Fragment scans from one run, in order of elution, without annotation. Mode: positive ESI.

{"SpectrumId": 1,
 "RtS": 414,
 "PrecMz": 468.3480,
 "data": [[370.882, 1000], [98.982, 902], [385.171, 902], [294.311, 839], [403.185, 706], [332.226, 652], [330.107, 643], [253.128, 581], [450.504, 571], [465.350, 562], [155.016, 554], [279.911, 554], [384.831, 536], [319.872, 527], [321.161, 527], [381.275, 509], [99.119, 500], [320.231, 464]]}

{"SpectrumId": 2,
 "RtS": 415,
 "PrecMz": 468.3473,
 "data": [[312.326, 1000], [295.322, 719], [340.166, 644], [294.319, 638], [332.821, 556], [428.847, 525], [354.868, 494], [466.328, 462], [124.020, 419], [336.856, 419], [290.149, 400], [98.986, 394], [362.899, 387], [99.117, 381], [117.915, 381], [249.019, 375], [366.864, 375], [423.015, 375]]}

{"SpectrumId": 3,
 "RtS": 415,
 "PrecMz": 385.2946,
 "data": [[385.293, 1000], [303.180, 604], [267.164, 491], [323.384, 438], [122.914, 379], [332.886, 379], [300.877, 373], [230.928, 367], [223.066, 361], [248.948, 361], [331.048, 361], [300.908, 355], [360.264, 349], [186.949, 337], [280.904, 325], [304.186, 325], [331.222, 325], [241.198, 320]]}

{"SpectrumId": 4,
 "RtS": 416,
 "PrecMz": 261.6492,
 "data": [[236.950, 1000], [254.951, 461], [200.921, 422], [220.946, 364], [177.035, 335], [203.919, 330], [152.062, 315], [136.932, 311], [238.949, 296], [91.051, 277], [182.978, 277], [218.963, 277], [237.957, 277], [216.932, 267], [239.914, 267], [260.033, 257], [200.974, 252], [235.945, 248]]}

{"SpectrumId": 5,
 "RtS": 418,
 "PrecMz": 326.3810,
 "data": [[326.381, 1000], [186.224, 611], [184.208, 140], [187.226, 108], [273.881, 60], [261.926, 55], [256.970, 54], [260.922, 54], [263.908, 51], [306.889, 51], [194.960, 50], [185.214, 49], [258.098, 48], [235.954, 47], [123.863, 45], [125.989, 45], [316.924, 45], [174.943, 44]]}

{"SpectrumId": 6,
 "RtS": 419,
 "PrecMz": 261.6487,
 "data": [[236.949, 1000], [218.938, 599], [133.982, 373], [183.959, 300], [193.949, 295], [259.973, 290], [175.935, 286], [220.931, 281], [202.923, 277], [216.964, 277], [171.924, 272], [130.010, 267], [198.942, 267], [246.203, 258], [134.940, 244], [249.119, 244], [136.942, 240], [152.954, 235]]}

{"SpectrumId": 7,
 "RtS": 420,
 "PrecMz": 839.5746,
 "data": [[839.578, 1000], [686.228, 242], [732.679, 242], [703.176, 235], [808.583, 232], [777.591, 228], [652.149, 221], [680.329, 221], [184.073, 200], [746.367, 200], [836.586, 200], [785.592, 189], [653.568, 182], [722.068, 182], [644.047, 179], [711.566, 179], [299.991, 175], [655.553, 175]]}

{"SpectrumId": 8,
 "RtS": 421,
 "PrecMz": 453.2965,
 "data": [[453.294, 1000], [228.978, 603], [241.993, 603], [387.208, 516], [324.028, 484], [323.227, 468], [355.303, 444], [375.900, 444], [414.207, 444], [302.166, 437], [335.189, 437], [390.839, 437], [339.225, 428], [380.894, 421], [434.852, 421], [413.260, 413], [331.160, 405], [355.236, 405]]}

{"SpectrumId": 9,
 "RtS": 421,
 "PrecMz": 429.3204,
 "data": [[311.297, 1000], [429.325, 343], [312.298, 283], [198.968, 115], [281.866, 94], [337.170, 90], [338.861, 90], [322.218, 87], [257.881, 83], [328.919, 80], [162.948, 79], [342.184, 79], [179.066, 76], [291.116, 75], [319.872, 75], [119.090, 73], [427.377, 73], [267.164, 72]]}

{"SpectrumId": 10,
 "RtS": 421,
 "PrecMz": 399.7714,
 "data": [[339.218, 1000], [295.198, 777], [321.206, 763], [331.220, 604], [381.283, 554], [144.078, 540], [313.211, 518], [230.928, 511], [379.288, 482], [326.990, 475], [107.085, 460], [291.336, 453], [322.908, 453], [340.886, 453], [166.082, 446], [357.233, 446], [268.131, 439], [289.133, 439]]}

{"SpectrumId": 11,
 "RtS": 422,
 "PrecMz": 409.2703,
 "data": [[409.271, 1000], [295.194, 567], [331.223, 546], [313.206, 437], [352.875, 417], [370.875, 409], [319.196, 385], [349.182, 283], [388.282, 279], [296.199, 267], [330.860, 255], [241.972, 247], [181.032, 243], [314.204, 239], [133.090, 235], [367.200, 235], [318.864, 223], [334.876, 223]]}

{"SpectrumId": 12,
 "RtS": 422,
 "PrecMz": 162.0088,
 "data": [[135.103, 1000], [142.984, 450], [119.061, 398], [103.018, 380], [124.975, 374], [134.943, 345], [134.097, 333], [149.124, 316], [120.080, 298], [146.082, 292], [101.948, 263], [116.934, 251], [148.114, 216], [145.079, 199], [156.970, 187], [131.072, 158]]}

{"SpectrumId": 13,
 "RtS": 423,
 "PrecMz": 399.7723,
 "data": [[331.215, 1000], [313.211, 714], [295.199, 521], [339.222, 521], [321.215, 500], [336.075, 286], [281.155, 281], [314.174, 265], [336.911, 265], [340.236, 260], [262.923, 248], [359.910, 248], [349.929, 244], [111.114, 240], [285.328, 240], [359.865, 240], [300.919, 227], [356.911, 227]]}

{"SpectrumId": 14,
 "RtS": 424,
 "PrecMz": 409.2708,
 "data": [[331.214, 1000], [268.157, 879], [323.158, 824], [295.259, 813], [332.220, 802], [313.208, 780], [312.926, 747], [310.901, 714], [327.887, 714], [373.158, 714], [184.075, 703], [185.079, 681], [292.897, 681], [352.874, 681], [296.204, 670], [235.133, 648], [274.893, 615], [271.082, 604]]}

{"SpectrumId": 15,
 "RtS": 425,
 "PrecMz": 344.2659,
 "data": [[240.269, 1000], [158.039, 633], [135.055, 547], [232.852, 523], [201.166, 516], [263.882, 508], [171.004, 500], [256.907, 500], [340.886, 477], [328.861, 469], [86.999, 453], [163.151, 453], [241.273, 453], [317.885, 422], [127.057, 406], [152.030, 406], [180.954, 398], [218.074, 391]]}

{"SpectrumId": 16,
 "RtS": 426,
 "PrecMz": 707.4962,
 "data": [[707.496, 1000], [184.074, 402], [185.080, 108], [529.839, 93], [209.147, 86], [189.096, 77], [592.770, 75], [466.824, 73], [313.264, 71], [186.082, 68], [600.490, 68], [616.825, 68], [404.087, 67], [546.859, 65], [705.585, 64], [623.710, 62], [606.562, 61], [592.470, 59]]}

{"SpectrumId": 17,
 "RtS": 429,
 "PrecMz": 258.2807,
 "data": [[236.948, 1000], [252.953, 933], [198.921, 763], [237.948, 741], [234.947, 645], [195.911, 548], [191.942, 489], [124.020, 437], [179.922, 422], [200.005, 422], [160.032, 415], [172.970, 415], [147.918, 407], [248.947, 407], [219.935, 400], [140.921, 378], [199.929, 378], [200.935, 378]]}

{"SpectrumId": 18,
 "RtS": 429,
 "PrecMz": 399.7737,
 "data": [[313.211, 1000], [339.225, 801], [331.221, 493], [321.210, 407], [296.194, 398], [295.203, 355], [250.948, 329], [182.088, 290], [338.202, 290], [143.997, 273], [313.877, 273], [379.292, 273], [335.236, 264], [253.147, 260], [362.232, 260], [271.164, 255], [323.251, 251], [327.873, 251]]}

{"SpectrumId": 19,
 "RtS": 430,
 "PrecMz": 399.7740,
 "data": [[331.218, 1000], [339.225, 774], [321.216, 576], [295.198, 424], [357.233, 331], [240.920, 303], [365.874, 300], [311.300, 296], [331.182, 276], [362.228, 269], [336.173, 261], [283.201, 253], [280.944, 245], [325.904, 245], [239.089, 241], [233.904, 230], [311.191, 226], [344.659, 222]]}

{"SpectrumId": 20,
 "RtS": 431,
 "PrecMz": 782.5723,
 "data": [[184.075, 1000], [782.582, 723], [146.988, 380], [311.277, 280], [600.488, 277], [111.902, 273], [724.497, 263], [599.497, 230], [720.427, 220], [723.495, 220], [617.690, 210], [677.725, 193], [207.989, 190], [465.238, 190], [650.732, 190], [670.960, 177], [120.969, 173], [121.101, 173]]}

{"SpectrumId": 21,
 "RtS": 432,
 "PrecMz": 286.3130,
 "data": [[249.940, 1000], [234.935, 824], [242.923, 718], [198.914, 595], [261.907, 580], [224.889, 550], [136.933, 519], [104.106, 489], [215.890, 489], [252.937, 489], [114.914, 481], [176.899, 473], [206.908, 473], [224.908, 473], [130.162, 466], [225.911, 450], [145.059, 412], [116.002, 405]]}

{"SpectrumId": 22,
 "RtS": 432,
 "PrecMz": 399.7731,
 "data": [[339.221, 1000], [313.208, 699], [295.202, 640], [379.920, 500], [360.862, 489], [331.214, 473], [375.881, 414], [332.208, 387], [321.212, 376], [343.876, 376], [331.883, 371], [389.786, 360], [213.176, 355], [314.210, 355], [325.657, 355], [371.261, 349], [321.383, 323], [342.914, 312]]}

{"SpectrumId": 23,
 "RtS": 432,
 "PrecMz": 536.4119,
 "data": [[104.107, 1000], [536.418, 841], [533.405, 476], [417.263, 229], [385.788, 210], [399.989, 210], [184.076, 180], [446.277, 177], [343.932, 171], [372.881, 168], [450.821, 168], [494.152, 165], [488.809, 162], [469.455, 159], [124.999, 156], [457.982, 156], [416.337, 149], [507.159, 149]]}

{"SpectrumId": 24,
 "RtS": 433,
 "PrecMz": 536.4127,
 "data": [[184.077, 1000], [104.107, 678], [536.410, 550], [392.821, 357], [360.862, 302], [351.364, 287], [533.400, 283], [534.395, 279], [479.285, 267], [404.808, 252], [328.103, 248], [422.851, 244], [417.336, 240], [240.096, 233], [271.114, 229], [534.274, 229], [404.707, 221], [441.413, 221]]}

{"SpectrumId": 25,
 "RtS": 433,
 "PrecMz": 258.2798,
 "data": [[236.952, 1000], [252.954, 919], [218.937, 772], [200.933, 706], [234.937, 684], [180.943, 537], [216.936, 507], [129.942, 485], [198.926, 485], [90.979, 456], [191.937, 456], [215.054, 419], [124.975, 404], [199.926, 404], [236.989, 404], [163.014, 397], [164.922, 397], [168.166, 390]]}

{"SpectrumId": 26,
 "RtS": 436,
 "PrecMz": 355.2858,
 "data": [[258.895, 1000], [219.879, 986], [120.991, 946], [276.896, 892], [300.874, 878], [349.877, 878], [338.344, 838], [321.843, 824], [274.899, 797], [217.082, 784], [312.897, 784], [332.894, 784], [294.911, 770], [178.893, 757], [231.109, 744], [180.924, 730], [115.076, 716], [195.110, 716]]}

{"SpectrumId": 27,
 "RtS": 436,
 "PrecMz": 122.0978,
 "data": [[106.068, 1000], [107.072, 829], [104.049, 418], [122.101, 404], [93.054, 397], [92.049, 384]]}

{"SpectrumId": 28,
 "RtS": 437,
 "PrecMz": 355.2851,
 "data": [[355.283, 1000], [294.901, 191], [296.293, 171], [221.896, 165], [176.934, 153], [299.911, 150], [341.228, 150], [178.888, 148], [290.898, 142], [320.890, 137], [113.080, 135], [248.947, 135], [252.941, 135], [253.128, 135], [313.384, 132], [100.082, 130], [321.871, 130], [135.120, 127]]}

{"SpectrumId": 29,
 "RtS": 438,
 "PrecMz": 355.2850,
 "data": [[355.283, 1000], [274.889, 471], [320.869, 328], [333.842, 314], [214.897, 309], [261.183, 309], [276.893, 309], [340.365, 304], [188.998, 299], [213.926, 294], [218.922, 294], [155.919, 289], [240.920, 265], [127.095, 260], [241.931, 255], [258.888, 255], [351.230, 255], [329.992, 250]]}

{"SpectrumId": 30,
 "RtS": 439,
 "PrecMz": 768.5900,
 "data": [[184.075, 1000], [627.541, 292], [341.305, 284], [710.519, 231], [619.780, 176], [141.159, 147], [156.972, 147], [708.500, 142], [238.154, 140], [121.103, 137], [184.146, 133], [471.315, 130], [146.983, 128], [288.919, 125], [655.778, 125], [689.720, 123], [405.220, 120], [563.542, 120]]}

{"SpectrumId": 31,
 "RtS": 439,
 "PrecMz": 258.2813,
 "data": [[198.922, 1000], [200.929, 955], [236.951, 904], [218.939, 554], [158.928, 345], [234.956, 345], [194.904, 339], [252.950, 339], [178.941, 333], [232.943, 333], [250.948, 305], [230.940, 288], [240.948, 288], [131.056, 277], [232.871, 277], [161.098, 271], [197.094, 271], [254.960, 271]]}

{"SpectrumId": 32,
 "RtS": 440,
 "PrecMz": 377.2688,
 "data": [[312.915, 1000], [294.904, 709], [329.887, 606], [313.202, 410], [258.883, 356], [291.904, 340], [357.389, 275], [274.180, 234], [330.924, 225], [159.137, 221], [162.948, 213], [304.864, 213], [310.923, 209], [352.866, 209], [172.954, 205], [323.906, 201], [209.960, 193], [216.876, 193]]}

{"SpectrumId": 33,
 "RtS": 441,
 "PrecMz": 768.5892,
 "data": [[184.073, 1000], [768.588, 559], [707.498, 472], [585.539, 426], [710.525, 379], [709.515, 374], [621.783, 354], [765.518, 328], [727.544, 323], [766.584, 323], [553.774, 313], [748.429, 308], [104.108, 302], [725.500, 297], [586.551, 287], [627.528, 287], [708.493, 287], [510.512, 277]]}

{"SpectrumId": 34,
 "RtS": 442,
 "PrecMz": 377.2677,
 "data": [[294.907, 1000], [276.890, 978], [295.197, 676], [201.081, 588], [312.916, 515], [330.910, 507], [292.909, 500], [349.356, 500], [363.293, 493], [356.888, 478], [294.870, 471], [309.906, 471], [302.924, 463], [167.033, 456], [348.862, 441], [294.935, 427], [313.204, 419], [242.942, 404]]}

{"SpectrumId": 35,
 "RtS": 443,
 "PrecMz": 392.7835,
 "data": [[339.227, 1000], [331.220, 532], [318.897, 442], [372.278, 363], [357.234, 356], [303.181, 307], [294.903, 292], [123.122, 259], [283.177, 255], [315.919, 240], [181.029, 229], [261.160, 206], [314.897, 206], [337.214, 206], [149.025, 202], [187.117, 202], [314.943, 198], [316.903, 198]]}

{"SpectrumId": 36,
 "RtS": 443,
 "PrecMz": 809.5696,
 "data": [[184.073, 1000], [809.565, 851], [207.998, 569], [592.388, 267], [363.309, 263], [365.314, 263], [613.759, 263], [123.038, 247], [721.891, 235], [479.329, 208], [524.420, 204], [568.786, 204], [750.521, 204], [806.594, 204], [698.740, 200], [394.400, 196], [596.736, 196], [580.781, 192]]}

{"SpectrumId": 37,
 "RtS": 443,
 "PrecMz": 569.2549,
 "data": [[569.257, 1000], [398.359, 191], [366.914, 174], [486.837, 159], [305.131, 154], [339.224, 154], [279.133, 151], [90.981, 146], [421.199, 144], [117.089, 136], [454.836, 136], [243.004, 122], [263.135, 122], [220.931, 119], [416.263, 117], [456.297, 114], [524.324, 114], [129.983, 112]]}

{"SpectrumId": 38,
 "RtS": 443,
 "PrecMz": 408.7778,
 "data": [[313.214, 1000], [370.886, 838], [321.214, 581], [371.276, 419], [253.144, 328], [367.192, 328], [251.124, 323], [242.917, 308], [357.148, 303], [297.136, 288], [332.222, 288], [240.031, 283], [318.187, 283], [105.072, 278], [386.203, 278], [331.214, 273], [331.356, 273], [380.277, 268]]}

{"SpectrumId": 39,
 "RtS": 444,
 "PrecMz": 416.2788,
 "data": [[414.278, 1000], [343.200, 718], [363.741, 655], [339.220, 627], [372.785, 609], [258.056, 600], [283.278, 600], [300.698, 591], [306.904, 591], [399.193, 582], [320.879, 555], [387.283, 555], [373.038, 545], [369.384, 536], [345.887, 527], [394.756, 527], [338.917, 518], [369.266, 518]]}

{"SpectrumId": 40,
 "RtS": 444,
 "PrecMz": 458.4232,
 "data": [[174.150, 1000], [325.314, 591], [175.155, 561], [156.140, 381], [458.423, 290], [192.162, 259], [417.340, 229], [421.207, 226], [346.231, 216], [428.843, 210], [326.308, 207], [112.113, 198], [240.031, 192], [337.207, 189], [165.050, 183], [319.196, 177], [98.093, 174], [138.129, 174]]}

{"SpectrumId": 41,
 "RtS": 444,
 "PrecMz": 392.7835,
 "data": [[339.221, 1000], [321.225, 561], [104.110, 493], [295.195, 483], [184.075, 380], [274.161, 317], [358.224, 317], [346.917, 312], [312.903, 302], [359.027, 298], [153.052, 288], [274.883, 283], [274.921, 283], [276.903, 283], [304.221, 283], [390.222, 283], [293.150, 273], [303.180, 268]]}

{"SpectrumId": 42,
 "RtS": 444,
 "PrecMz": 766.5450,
 "data": [[766.546, 1000], [184.073, 597], [627.531, 262], [709.524, 244], [478.362, 228], [164.011, 206], [602.853, 203], [314.089, 200], [763.597, 197], [361.291, 187], [161.124, 184], [399.217, 184], [235.145, 178], [437.175, 178], [568.781, 178], [628.545, 172], [158.968, 169], [204.195, 169]]}

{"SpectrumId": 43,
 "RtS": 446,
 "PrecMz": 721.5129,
 "data": [[184.075, 1000], [721.514, 829], [185.078, 106], [590.752, 68], [578.521, 67], [404.872, 61], [226.965, 51], [158.966, 49], [596.795, 49], [527.341, 48], [464.256, 47], [389.177, 43], [561.509, 43], [577.522, 42], [379.148, 41], [699.334, 41], [321.925, 40], [431.803, 40]]}

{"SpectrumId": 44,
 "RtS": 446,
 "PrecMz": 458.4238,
 "data": [[325.311, 1000], [174.150, 820], [156.136, 633], [115.044, 562], [226.078, 547], [98.096, 492], [175.151, 469], [302.935, 469], [303.111, 469], [114.091, 445], [151.148, 445], [343.246, 445], [140.043, 438], [242.929, 430], [341.246, 430], [337.211, 414], [339.228, 406], [115.095, 398]]}

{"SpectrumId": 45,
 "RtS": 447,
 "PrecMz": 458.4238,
 "data": [[174.151, 1000], [156.139, 667], [326.322, 454], [417.087, 333], [325.314, 326], [260.087, 277], [399.087, 259], [423.990, 252], [172.951, 234], [337.161, 230], [339.232, 230], [232.922, 227], [237.108, 223], [192.157, 220], [157.147, 209], [176.156, 209], [434.116, 209], [345.206, 206]]}

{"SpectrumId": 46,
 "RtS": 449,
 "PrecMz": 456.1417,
 "data": [[417.095, 1000], [174.148, 870], [435.121, 787], [399.084, 751], [419.084, 592], [321.218, 497], [208.963, 461], [325.316, 450], [299.033, 426], [283.284, 408], [241.990, 402], [325.197, 396], [313.204, 385], [309.121, 367], [359.033, 361], [333.868, 343], [363.267, 343], [439.125, 343]]}

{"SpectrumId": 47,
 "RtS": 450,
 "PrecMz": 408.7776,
 "data": [[321.220, 1000], [313.207, 842], [184.079, 816], [331.213, 816], [348.297, 546], [371.234, 487], [232.928, 480], [385.292, 454], [300.879, 441], [95.085, 421], [246.919, 401], [116.051, 395], [333.217, 395], [388.898, 388], [104.106, 362], [297.174, 355], [332.225, 355], [340.223, 349]]}

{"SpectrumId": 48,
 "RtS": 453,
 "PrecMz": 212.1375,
 "data": [[149.013, 1000], [131.006, 936], [167.064, 581], [128.948, 564], [200.952, 548], [178.981, 500], [184.097, 468], [142.991, 444], [168.960, 436], [161.968, 363], [165.017, 363], [186.973, 363], [167.027, 282], [115.054, 266], [193.077, 161]]}

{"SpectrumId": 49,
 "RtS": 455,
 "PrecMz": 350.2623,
 "data": [[112.027, 1000], [223.051, 597], [184.074, 551], [296.207, 326], [247.886, 311], [131.013, 301], [286.182, 296], [286.866, 275], [130.997, 271], [264.267, 265], [268.972, 265], [309.909, 265], [300.701, 245], [313.199, 245], [149.012, 235], [314.209, 235], [332.226, 235], [243.988, 230]]}

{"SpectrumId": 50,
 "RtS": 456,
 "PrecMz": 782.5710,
 "data": [[184.076, 1000], [782.570, 890], [723.503, 425], [599.507, 307], [146.980, 296], [526.337, 257], [640.584, 257], [677.176, 218], [658.466, 202], [600.531, 182], [376.309, 180], [435.890, 177], [544.734, 177], [184.110, 168], [343.345, 168], [206.053, 166], [339.114, 163], [446.341, 160]]}

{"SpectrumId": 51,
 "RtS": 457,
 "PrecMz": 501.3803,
 "data": [[501.383, 1000], [262.926, 102], [443.268, 77], [361.271, 75], [342.229, 65], [249.151, 62], [446.849, 61], [451.222, 59], [499.386, 58], [322.879, 57], [330.310, 54], [264.280, 53], [313.215, 53], [300.877, 52], [318.851, 52], [368.020, 50], [364.212, 49], [144.083, 48]]}

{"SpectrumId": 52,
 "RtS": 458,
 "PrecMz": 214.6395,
 "data": [[131.002, 1000], [149.012, 523], [100.989, 201], [131.024, 201], [117.989, 181], [167.029, 172], [112.997, 167], [131.999, 167], [194.904, 164], [98.971, 158], [181.037, 158], [97.104, 152], [126.045, 138], [176.056, 126], [186.087, 124], [133.037, 112], [185.103, 106], [151.008, 95]]}

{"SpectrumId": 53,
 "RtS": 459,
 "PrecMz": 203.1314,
 "data": [[131.003, 1000], [149.015, 565], [112.992, 464], [98.977, 283], [109.104, 213], [130.945, 189], [174.131, 178], [162.976, 166], [150.127, 163], [132.006, 157], [148.112, 155], [158.968, 137], [177.986, 137], [165.055, 134], [124.957, 131], [159.949, 128], [176.982, 122], [167.027, 108]]}

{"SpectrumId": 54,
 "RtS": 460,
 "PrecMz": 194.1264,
 "data": [[130.999, 1000], [112.993, 646], [135.048, 582], [95.050, 563], [150.136, 555], [109.103, 482], [149.012, 482], [158.968, 482], [136.075, 455], [138.095, 455], [150.090, 446], [126.045, 436], [172.972, 436], [153.020, 427], [98.980, 418], [167.020, 354], [138.065, 300], [95.087, 282]]}

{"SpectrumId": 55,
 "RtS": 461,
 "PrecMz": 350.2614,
 "data": [[331.221, 1000], [112.030, 866], [313.203, 802], [295.196, 492], [231.146, 485], [332.222, 431], [131.002, 405], [322.261, 328], [120.091, 286], [145.117, 271], [314.209, 271], [314.279, 267], [305.323, 252], [330.896, 248], [296.135, 240], [313.275, 240], [336.301, 240], [160.987, 233]]}

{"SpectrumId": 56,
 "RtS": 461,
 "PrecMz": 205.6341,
 "data": [[131.003, 1000], [149.010, 466], [199.963, 225], [112.991, 212], [169.053, 206], [148.076, 180], [173.137, 170], [182.970, 167], [105.072, 164], [114.002, 161], [121.101, 158], [119.005, 145], [153.006, 122], [159.089, 116], [123.119, 64]]}

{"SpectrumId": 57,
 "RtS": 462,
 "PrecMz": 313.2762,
 "data": [[260.935, 1000], [206.880, 646], [310.915, 609], [157.010, 600], [258.907, 600], [224.087, 573], [214.919, 545], [257.877, 536], [232.931, 518], [252.928, 518], [158.931, 509], [254.907, 500], [263.181, 500], [159.989, 491], [165.007, 491], [294.911, 482], [281.896, 473], [198.937, 436]]}

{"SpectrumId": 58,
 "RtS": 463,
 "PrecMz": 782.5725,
 "data": [[184.076, 1000], [782.579, 609], [723.506, 502], [146.984, 468], [724.509, 354], [600.502, 260], [363.297, 228], [599.503, 178], [577.521, 176], [637.729, 173], [602.911, 153], [725.527, 153], [104.110, 146], [441.229, 139], [361.267, 136], [726.497, 134], [137.145, 129], [265.274, 129]]}

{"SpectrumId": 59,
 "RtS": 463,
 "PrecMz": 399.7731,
 "data": [[339.224, 1000], [321.214, 874], [313.205, 651], [369.771, 581], [314.209, 515], [322.208, 414], [331.217, 384], [268.894, 348], [334.898, 338], [236.967, 328], [295.311, 328], [310.863, 328], [330.386, 323], [265.261, 313], [340.217, 313], [315.233, 308], [322.071, 303], [198.968, 293]]}

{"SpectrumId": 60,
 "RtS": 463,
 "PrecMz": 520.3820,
 "data": [[348.366, 1000], [366.373, 917], [349.366, 520], [339.224, 497], [395.480, 420], [109.103, 370], [438.831, 354], [381.283, 348], [135.000, 332], [330.907, 332], [446.344, 309], [456.875, 309], [458.828, 309], [295.198, 304], [490.372, 304], [105.111, 293], [304.377, 293], [391.776, 293]]}

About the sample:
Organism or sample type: Homo sapiens
MS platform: maXis
Material: sputum
Extract: ethyl acetate then methanol
Clinical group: cystic fibrosis
Method: maXis qTOF, positive mode
Title: 4y longitudinal
Keywords: cystic fibrosis, sputum
Accession: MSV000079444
